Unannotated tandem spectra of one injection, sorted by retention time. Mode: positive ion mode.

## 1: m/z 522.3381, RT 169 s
- minor, 0-5%: 522.3402 134.0888
- intermediate, 5-30%: 504.3089 177.1112 221.1384 505.3139
- dominant, 30-100%: 503.3058 520.3329 133.0853 89.0592

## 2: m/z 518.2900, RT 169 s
- minor, 0-5%: 103.0385 87.0434 265.1662
- intermediate, 5-30%: 177.1106 504.3098 221.1371
- dominant, 30-100%: 503.3049 89.0590 133.0856

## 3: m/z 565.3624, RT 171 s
- minor, 0-5%: 134.0881
- intermediate, 5-30%: 548.3365 177.1110 221.1371 549.3377
- dominant, 30-100%: 547.3326 133.0848 565.3616 89.0593

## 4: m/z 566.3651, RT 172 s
- minor, 0-5%: 221.1377
- intermediate, 5-30%: 133.0853 89.0592 548.3356 177.1115 566.3648
- dominant, 30-100%: 564.3591 547.3325

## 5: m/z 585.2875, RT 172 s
- dominant, 30-100%: 585.2884 583.2949

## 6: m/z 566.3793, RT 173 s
- minor, 0-5%: 549.3375 221.1374
- intermediate, 5-30%: 177.1113 548.3366
- dominant, 30-100%: 564.3593 547.3323 133.0851 89.0592

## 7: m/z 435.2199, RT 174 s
- minor, 0-5%: 223.0903 178.0859 279.1250 302.0429 140.0834 232.0126 255.1718 265.0968 112.0382 177.0488 180.1012 221.0363 290.9288 293.1489 416.1168 89.0598
- intermediate, 5-30%: 433.2068 407.1078 202.0211 419.0448 432.2242
- dominant, 30-100%: 435.2238

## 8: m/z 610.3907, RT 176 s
- intermediate, 5-30%: 89.0590 133.0849 177.1113 592.3617 610.3904
- dominant, 30-100%: 608.3849 591.3586

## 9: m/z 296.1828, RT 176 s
- intermediate, 5-30%: 80.0549 124.0803 177.1126 155.0981 146.0927 221.1393 190.1181 90.0628
- dominant, 30-100%: 89.0590 133.0853 102.0673

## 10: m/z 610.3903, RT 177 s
- intermediate, 5-30%: 89.0592 592.3623 177.1117 610.3900
- dominant, 30-100%: 608.3849 591.3585 133.0851

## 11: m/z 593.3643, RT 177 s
- minor, 0-5%: 175.0956 547.3333 131.0691 503.3055
- intermediate, 5-30%: 221.1380 265.1634 309.1906 87.0428 593.3624 353.2164
- dominant, 30-100%: 591.3593 133.0852 89.0590 177.1114

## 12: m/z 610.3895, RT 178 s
- intermediate, 5-30%: 89.0593 592.3617 177.1108 610.3928
- dominant, 30-100%: 608.3850 591.3583 133.0850

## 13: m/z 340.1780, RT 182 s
- minor, 0-5%: 338.1710 133.0852 338.6737 89.0595 144.0768 188.1015 330.1920 316.1633 251.0874 166.0845 329.6909 177.1098 255.1415 134.0925 277.0954 129.0530 128.1146 90.0622 193.0642 126.0933 337.1649
- dominant, 30-100%: 340.1780

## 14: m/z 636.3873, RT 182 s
- minor, 0-5%: 547.3342 485.2917 178.1141 219.1185
- intermediate, 5-30%: 309.1890 221.1389 265.1635 131.0713 175.0954 441.2676 397.2432 134.0877 591.3614
- dominant, 30-100%: 133.0849 89.0593 177.1104 636.3900

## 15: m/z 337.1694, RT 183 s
- minor, 0-5%: 277.0879 218.0976 251.0775 233.0656 163.0267 210.1165 240.1096 271.1334 321.1237 221.1360 205.0942 293.1515
- intermediate, 5-30%: 89.0588 166.0886 144.0753 315.1562 133.0854 188.1030 177.1132 329.1801 207.0537
- dominant, 30-100%: 337.1694

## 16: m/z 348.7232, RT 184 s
- minor, 0-5%: 265.1620 210.1149
- intermediate, 5-30%: 155.0980 221.1383 347.1720 144.0754 340.2087 199.1235 188.1007 166.0912 80.0531 124.0802 102.0683 340.7095 178.1133 134.0894 90.0609 146.0940
- dominant, 30-100%: 89.0587 133.0851 177.1115

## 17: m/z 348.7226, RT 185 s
- minor, 0-5%: 340.7104
- intermediate, 5-30%: 155.0987 221.1383 199.1254 347.1831 166.0886 124.0797 102.0666 340.2132 144.0766 188.1022 80.0545 147.0434 90.0612 161.0605 243.1511 146.0910 210.1140 178.1134
- dominant, 30-100%: 89.0592 133.0849 177.1119

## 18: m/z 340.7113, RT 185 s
- minor, 0-5%: 87.0434
- intermediate, 5-30%: 102.0673 155.0991 124.0802 80.0551 221.1388 199.1253 146.0934
- dominant, 30-100%: 89.0590 133.0851 177.1116

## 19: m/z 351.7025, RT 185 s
- minor, 0-5%: 265.1685 222.1411 178.1157 261.1317
- intermediate, 5-30%: 177.1114 210.1155 221.1362 283.1767 134.0909 232.1321
- dominant, 30-100%: 89.0588 133.0856 166.0891 144.0765 188.1024

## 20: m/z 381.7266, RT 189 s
- intermediate, 5-30%: 177.1127 210.1149 232.1271 221.1401 359.1856 254.1411 362.2199 240.1108 277.0927 207.0507 251.0792 90.0622 233.0685 362.7188 373.7137 265.1624
- dominant, 30-100%: 89.0593 133.0846 373.2152 166.0896 144.0772 188.1012

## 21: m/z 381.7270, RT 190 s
- intermediate, 5-30%: 210.1152 359.1816 232.1281 221.1329 254.1413 362.7226 199.1240 362.2219 155.0989 373.7198 351.2059 151.0648 365.1474 276.1537 189.0433
- dominant, 30-100%: 89.0588 133.0857 373.2103 177.1102 188.1034 144.0781 166.0887

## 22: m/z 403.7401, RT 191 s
- intermediate, 5-30%: 144.0767 188.1028 210.1154 384.2347 395.7292 221.1378 254.1431 232.1270 199.1245 384.7378 155.1004 189.0443 240.1093 243.1508 251.0825 276.1569 396.2281
- dominant, 30-100%: 133.0851 89.0592 395.2247 177.1120 166.0893

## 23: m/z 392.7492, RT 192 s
- minor, 0-5%: 384.7390 178.1151 210.1171 131.0699
- intermediate, 5-30%: 199.1249 155.0979 144.0771 102.0660 166.0896 384.2350 243.1489 80.0533 124.0793 87.0429 188.1022 111.0718 146.0934 134.0891
- dominant, 30-100%: 89.0590 133.0849 177.1108 221.1380

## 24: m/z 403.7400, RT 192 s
- intermediate, 5-30%: 232.1283 384.2370 395.7303 221.1366 254.1418 155.0986 384.7343 233.0694 134.0879 396.2264 265.1624 243.1528 199.1263 381.1941
- dominant, 30-100%: 89.0592 133.0851 395.2268 177.1113 188.1022 166.0892 210.1176 144.0766

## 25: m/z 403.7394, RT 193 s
- intermediate, 5-30%: 232.1291 384.2341 221.1384 254.1452 199.1245 395.7335 243.1477 384.7367 276.1559 134.0885 233.0695 277.0980 189.0397 373.2167
- dominant, 30-100%: 133.0853 89.0592 395.2271 166.0907 188.1023 177.1119 144.0765 210.1146

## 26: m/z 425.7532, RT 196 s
- intermediate, 5-30%: 232.1287 417.7446 221.1388 144.0765 406.2488 254.1399 414.7609 406.7484 276.1570 102.0671 189.0425 80.0552 265.1623 395.2230 199.1236
- dominant, 30-100%: 89.0594 133.0851 417.2402 188.1033 177.1121 210.1161 166.0895

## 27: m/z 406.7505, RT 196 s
- minor, 0-5%: 90.0626 111.0713 175.0947
- intermediate, 5-30%: 80.0543 102.0679 146.0933 124.0805 178.1152 168.1072 199.1258 87.0457
- dominant, 30-100%: 133.0854 89.0591 177.1111 155.0975 221.1366

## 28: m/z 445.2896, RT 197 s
- intermediate, 5-30%: 232.1282 166.0895 265.1643 436.7751 124.0800 210.1149 233.0673 254.1402 428.7581 199.1255 437.2816 80.0553 443.2341 443.7441 144.0763
- dominant, 30-100%: 133.0855 89.0592 177.1100 439.2518 428.2644 188.1032 221.1368

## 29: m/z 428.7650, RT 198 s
- intermediate, 5-30%: 124.0807 199.1254 80.0546 102.0673 221.1388 146.0938 87.0425 265.1649 243.1514 90.0620 134.0883 168.1076 178.1168
- dominant, 30-100%: 133.0852 89.0591 177.1110 155.0989

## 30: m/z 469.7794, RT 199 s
- intermediate, 5-30%: 144.0775 458.7890 221.1362 461.7700 450.2752 166.0906 459.2929 254.1377 155.1004 131.0714 450.7773 276.1567 243.1516 462.2705 199.1217
- dominant, 30-100%: 133.0853 89.0586 461.2663 177.1103 188.1031 210.1166 232.1268

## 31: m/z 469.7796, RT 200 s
- intermediate, 5-30%: 210.1151 188.1024 144.0772 458.7910 461.7690 221.1352 199.1253 178.1157 276.1541 459.2857 450.7801 462.2732 265.1694 131.0679 254.1463
- dominant, 30-100%: 89.0592 133.0850 461.2672 177.1110 166.0881 232.1297 450.2762

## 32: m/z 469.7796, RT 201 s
- intermediate, 5-30%: 450.2771 221.1375 144.0753 254.1452 199.1264 243.1507 417.2422 459.2855 90.0627 276.1497 155.0992 178.1161
- dominant, 30-100%: 133.0851 89.0592 461.2630 188.1018 177.1107 232.1282 166.0877 461.7701 458.7916 210.1170

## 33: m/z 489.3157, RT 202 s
- intermediate, 5-30%: 480.8042 472.2959 210.1174 221.1389 166.0882 483.7818 481.3032 232.1308 283.1784 472.7853 144.0789 243.1479 188.1046 90.0626 80.0531 276.1558 254.1402 265.1601
- dominant, 30-100%: 89.0590 133.0853 483.2800 177.1131

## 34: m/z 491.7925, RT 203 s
- intermediate, 5-30%: 221.1378 491.7899 480.8111 254.1448 166.0896 232.1344 484.2816 472.7846 481.3081 124.0788 309.1879 265.1631 134.0872 472.2895 144.0772
- dominant, 30-100%: 89.0592 133.0848 483.2791 177.1110 210.1152 483.7845 188.1034

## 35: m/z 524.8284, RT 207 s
- minor, 0-5%: 155.0985 180.1001 287.1826
- intermediate, 5-30%: 221.1361 199.1253 232.1330 210.1162 144.0744 175.0961 87.0415 265.1625 243.1525 188.1032 516.3129 166.0897 283.1803 276.1518 516.8199
- dominant, 30-100%: 133.0850 177.1122 89.0595 523.2767

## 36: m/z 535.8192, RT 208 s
- intermediate, 5-30%: 199.1236 188.1019 525.3311 527.8123 221.1419 276.1540 210.1174 166.0890 232.1341 243.1626 525.8350 517.3114 80.0540 284.1428 519.2512
- dominant, 30-100%: 177.1101 89.0584 133.0850 535.8226 527.3035 524.8293 254.1430

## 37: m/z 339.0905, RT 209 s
- intermediate, 5-30%: 215.1264 89.0582 235.7977 317.1230 261.1829 330.1779 121.1118 105.0709 321.2009 225.1006 233.0529 243.0584 226.0455 254.0836 304.1834 96.0567 125.0937
- dominant, 30-100%: 225.0425 339.0863 207.0309 189.0226 303.1777

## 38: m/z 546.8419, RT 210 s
- intermediate, 5-30%: 188.1048 243.1526 175.0971 144.0772 166.0891 265.1635 124.0803 309.1898 545.2308 543.8163 546.8363 538.8243 254.1405 134.0906 232.1268 199.1243 545.1342
- dominant, 30-100%: 133.0853 177.1118 89.0587 545.2867 221.1379

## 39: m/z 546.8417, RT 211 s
- intermediate, 5-30%: 221.1363 166.0909 546.8420 397.2455 254.1419 232.1233 144.0733 175.0967 188.1015 102.0669 178.1209 155.0958 265.1648 134.0925 243.1477 545.2339 386.2267 168.1054
- dominant, 30-100%: 89.0591 133.0846 177.1102 545.2920

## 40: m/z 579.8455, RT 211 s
- intermediate, 5-30%: 177.1105 276.1514 569.3533 166.0874 254.1412 572.3359 577.8703 569.8536 144.0763 188.0994 232.1296 87.0427 221.1352 298.1709 265.1617
- dominant, 30-100%: 579.8449 133.0855 571.3311 89.0599 571.8348 568.8552 577.3730

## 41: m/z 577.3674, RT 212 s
- intermediate, 5-30%: 193.0525 265.1598 571.3291 571.8315 221.1374 146.0939 575.3427 572.3349 252.1628 524.8367 575.8140 80.0543 560.8350 276.1494 252.1318 574.3206
- dominant, 30-100%: 133.0845 89.0592 568.8582 569.3576 177.1107 577.3679

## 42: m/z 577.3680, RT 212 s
- intermediate, 5-30%: 569.3628 574.7919 254.1446 560.8566 569.8586 575.2838 193.0516 87.0462 575.8135 221.1356 265.1676 182.1920 131.0684 574.2535 144.0727
- dominant, 30-100%: 133.0852 177.1109 89.0598 571.3398 568.8530 577.3667 572.3423

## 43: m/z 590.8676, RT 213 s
- intermediate, 5-30%: 590.8716 188.1058 421.2340 232.1306 137.0567 134.0987 587.8616 464.1786 252.1718 456.2203 178.1131 406.2205 582.8608 80.0545 557.3190 144.0735 245.1590
- dominant, 30-100%: 89.0588 589.3073 133.0845 177.1110 221.1352

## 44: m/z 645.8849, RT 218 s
- intermediate, 5-30%: 634.8956 637.8728 635.4004 644.0030 643.9072 188.1015 87.0429 221.1384 144.0772 210.1169 254.1511 638.8985 643.2781 161.9856 561.2620 123.0430
- dominant, 30-100%: 645.8842 89.0598 177.1100 133.0850 643.4126 637.3804

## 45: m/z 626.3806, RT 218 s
- intermediate, 5-30%: 133.0853 177.1109 89.0592 593.3231 623.8802 221.1362 624.3806 468.2444 541.0054 245.9353 622.0302 247.9294 478.9911 210.9175 199.1238 469.2493 623.3431 267.9399 344.1682 615.3553
- dominant, 30-100%: 623.0319 624.0335

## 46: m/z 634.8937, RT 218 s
- intermediate, 5-30%: 87.0452 243.1505 180.1028 252.1644 232.1322 166.0897 199.1247 631.3663 265.1637 155.0968 626.3777 627.3961 293.0602 397.2454 319.1297 606.4323
- dominant, 30-100%: 89.0589 133.0848 177.1107 221.1383 634.8901 633.3408

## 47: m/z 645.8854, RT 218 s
- intermediate, 5-30%: 199.1204 232.1246 635.3954 178.1133 265.1686 637.8704 117.0887 124.0804 221.1354 643.9068 166.0883 144.0668 644.2764 155.0982 260.0497
- dominant, 30-100%: 177.1121 89.0586 643.4099 133.0846 645.8841 644.0121 634.8903

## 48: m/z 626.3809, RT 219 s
- minor, 0-5%: 594.3348 180.1013 246.9194
- intermediate, 5-30%: 624.0324 177.1101 541.0065 468.2482 593.3250 622.0287 199.1234 89.0588 344.1728 469.2564 265.1645 133.0830
- dominant, 30-100%: 623.0330

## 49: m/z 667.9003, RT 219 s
- intermediate, 5-30%: 665.9203 659.8774 657.4070 656.9083 221.1417 254.1408 659.3828 193.0537 188.1066 117.0868 657.9144 155.1031 134.0895 132.0777 227.1004 665.8645 666.2349
- dominant, 30-100%: 133.0853 177.1129 665.4169 89.0610 667.8950

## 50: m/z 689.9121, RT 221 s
- intermediate, 5-30%: 89.0570 681.8895 178.1192 131.0723 188.1082 237.0728 295.6958 234.0447 687.2088 678.9385 679.4282 173.1043 656.0533 635.3642 387.2154 158.0657
- dominant, 30-100%: 689.9110 687.4335 687.9379 133.0857 681.4016 177.1119

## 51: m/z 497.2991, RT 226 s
- intermediate, 5-30%: 479.2845 177.1083 259.1529 221.1359 216.1345 199.1197 232.1305 289.0933 326.1475 243.1516 397.2534 265.1531 415.2481 345.1854 97.1038 480.2980 497.2966 303.1814 481.2707
- dominant, 30-100%: 215.1287 133.0869 89.0593

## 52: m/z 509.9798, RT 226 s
- intermediate, 5-30%: 259.1527 124.0826 155.0992 497.2935 146.0936 188.1041 508.2681 166.0898 80.0522 504.3041 291.1230 222.1419 283.1742 134.0879 328.1171 362.1359 254.1336
- dominant, 30-100%: 215.1262 133.0854 89.0587 177.1138 221.1383

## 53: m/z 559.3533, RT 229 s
- minor, 0-5%: 133.0866
- intermediate, 5-30%: 541.3215 523.3148 259.1523 303.1775 559.3514 216.1304 347.2008 89.0590 524.3154 125.0949
- dominant, 30-100%: 215.1275

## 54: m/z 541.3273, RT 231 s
- intermediate, 5-30%: 124.0814 89.0587 155.1005 87.0453 541.3247 199.1245 254.1411 109.0544 134.0876 524.3214 344.2020 168.1120 144.0785 435.2641 522.2690 241.1465 259.1552
- dominant, 30-100%: 215.1282 133.0845 523.3073 177.1101 216.1299

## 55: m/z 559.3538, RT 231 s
- minor, 0-5%: 391.2455 309.6948
- intermediate, 5-30%: 523.3126 177.1116 259.1511 216.1297 524.3203 303.1773 541.3265 133.0855 188.1061 197.1170 125.0959 199.1298 146.0933 559.3472 180.0991 557.3120 347.2058 166.0892
- dominant, 30-100%: 215.1265 89.0589

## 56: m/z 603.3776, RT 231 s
- minor, 0-5%: 197.1156 89.0600
- intermediate, 5-30%: 603.3759 259.1527 585.3486 303.1764 567.3359 133.0866 347.2063 216.1285 586.3442
- dominant, 30-100%: 215.1265

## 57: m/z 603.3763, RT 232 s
- minor, 0-5%: 125.0950
- intermediate, 5-30%: 603.3817 259.1533 567.3420 585.3488 133.0849 216.1289 89.0607 303.1747 177.1114 347.2074
- dominant, 30-100%: 215.1273

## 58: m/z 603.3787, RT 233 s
- minor, 0-5%: 89.0577 180.1010
- intermediate, 5-30%: 567.3347 585.3460 603.3763 259.1523 303.1752 568.3364 586.3511 133.0835 216.1329 241.1416
- dominant, 30-100%: 215.1267

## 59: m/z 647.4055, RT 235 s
- minor, 0-5%: 612.3574 644.0205 630.3757
- intermediate, 5-30%: 647.4016 259.1503 629.3772 216.1313 89.0590 611.3619 133.0869 303.1770 347.2065
- dominant, 30-100%: 215.1270

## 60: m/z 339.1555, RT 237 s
- intermediate, 5-30%: 181.1352 238.1335 234.0415 139.0218 220.1015 180.1000 247.0492 331.2201 208.0737 337.1087 143.1056 187.0092 159.0759 167.9212 233.0709 250.0603 261.1020 271.0597 231.0502 286.1621 294.1165
- dominant, 30-100%: 339.1563

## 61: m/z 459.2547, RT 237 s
- intermediate, 5-30%: 124.0811 131.0846 243.1136 115.0785 89.9374 444.2474 434.4175 83.0529 412.0958 130.0608 235.9547 380.9240 161.0227 167.0319 186.1241 123.0219 284.1017 210.0908 315.0547 397.6691 419.7711
- dominant, 30-100%: 459.2560

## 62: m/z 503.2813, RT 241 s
- minor, 0-5%: 102.0659 207.7854 467.1437 121.0996 146.0377 180.0990 420.1359 116.0690 123.0777
- intermediate, 5-30%: 89.0598 133.0873 219.1023 500.2907 168.1028 335.6889 109.1019 177.1104 443.1531 300.1023 301.8368 396.1074
- dominant, 30-100%: 503.2837

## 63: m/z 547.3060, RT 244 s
- minor, 0-5%: 187.0293 169.0215 198.1182 477.0485
- intermediate, 5-30%: 89.0570 133.0865 299.1783 177.1107 298.1696 545.3223 180.1043 146.0928 297.1581 437.2468 370.0719 155.1054 426.2661 116.0758 262.1854 278.1418 299.1546
- dominant, 30-100%: 547.3102

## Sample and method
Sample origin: Homo sapiens
Acquired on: maXis impact HD
Preparation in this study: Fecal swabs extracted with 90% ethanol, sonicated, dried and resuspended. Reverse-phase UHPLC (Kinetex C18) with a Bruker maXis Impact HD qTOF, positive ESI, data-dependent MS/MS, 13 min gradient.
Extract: 90% ethanol-water
Method: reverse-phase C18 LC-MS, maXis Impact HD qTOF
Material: stool (fecal swab)
Title: American Gut Phase 1 - Metabolomics
Keywords: human, stool, fecal, metabolome
MassIVE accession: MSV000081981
